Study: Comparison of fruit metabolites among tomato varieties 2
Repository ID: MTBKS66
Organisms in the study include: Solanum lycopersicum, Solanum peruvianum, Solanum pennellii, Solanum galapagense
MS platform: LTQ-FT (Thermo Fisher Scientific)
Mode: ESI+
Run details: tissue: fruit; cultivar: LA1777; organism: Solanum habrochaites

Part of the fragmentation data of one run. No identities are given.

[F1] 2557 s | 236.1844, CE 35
Large (above 25% of base peak): 218.102, 194.978, 166.213. Small (below 25%): 194.134, 190.226, 164.196, 150.950.

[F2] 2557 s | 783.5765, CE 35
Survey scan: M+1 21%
Large (above 25% of base peak): 765.245, 708.364, 701.811, 520.339, 503.319, 502.457. Small (below 25%): 747.193, 724.346, 675.367, 651.644, 631.117, 607.396, 599.680, 598.371, 587.191, 575.719, 521.263, 500.473, 491.365, 471.286, 373.247, 307.053, 259.159.

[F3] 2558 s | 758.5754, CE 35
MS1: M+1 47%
Large (above 25% of base peak): 502.363, 496.240, 478.276, 470.853. Small (below 25%): 575.456, 573.650, 520.644, 465.653.

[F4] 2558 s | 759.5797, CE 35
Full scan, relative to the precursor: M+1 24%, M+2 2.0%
Large (above 25% of base peak): 503.460, 502.446, 496.404, 479.405, 478.555. Small (below 25%): 723.461, 648.013, 576.367, 534.494, 497.321, 457.332, 448.108.

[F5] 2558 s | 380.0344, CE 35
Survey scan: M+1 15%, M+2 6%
Large (above 25% of base peak): 311.925.

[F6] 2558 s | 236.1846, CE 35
Large (above 25% of base peak): 87.146, 86.073.

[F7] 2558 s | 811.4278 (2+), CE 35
Large (above 25% of base peak): 736.903, 680.374. Small (below 25%): 1223.684, 1222.557, 1221.510, 1166.533, 1165.526, 1164.513, 1066.505, 1065.422, 995.467, 802.164, 794.394, 793.590, 788.578, 737.901, 728.559, 727.755, 722.925, 681.450, 666.863, 666.216.

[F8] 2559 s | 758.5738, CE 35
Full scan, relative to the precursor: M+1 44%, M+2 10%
Large (above 25% of base peak): 502.441, 496.362. Small (below 25%): 612.351, 599.710, 575.645, 533.353, 478.515, 443.454.

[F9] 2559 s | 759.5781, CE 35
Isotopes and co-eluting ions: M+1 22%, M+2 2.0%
Large (above 25% of base peak): 630.735, 575.408, 534.496, 503.199, 502.330, 497.379, 479.291, 478.022. Small (below 25%): 692.063, 610.142, 581.277, 576.461, 535.241, 506.406, 496.478, 426.477, 313.351.

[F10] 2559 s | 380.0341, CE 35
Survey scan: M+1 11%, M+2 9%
Large (above 25% of base peak): 311.920.

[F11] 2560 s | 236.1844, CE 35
Large (above 25% of base peak): 87.181, 86.060.

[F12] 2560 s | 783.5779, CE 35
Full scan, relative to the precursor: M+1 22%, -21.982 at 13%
Large (above 25% of base peak): 765.116, 752.153, 558.911, 521.128, 503.257, 502.395. Small (below 25%): 765.720, 755.372, 747.373, 742.610, 723.230, 687.286, 680.968, 667.250, 642.576, 641.098, 637.565, 634.252, 621.208, 611.686, 600.443, 599.376, 575.358, 527.113, 523.300, 522.539, 520.154, 519.224, 504.263, 500.520, 459.220, 430.783, 337.974, 317.337, 299.008, 268.960.
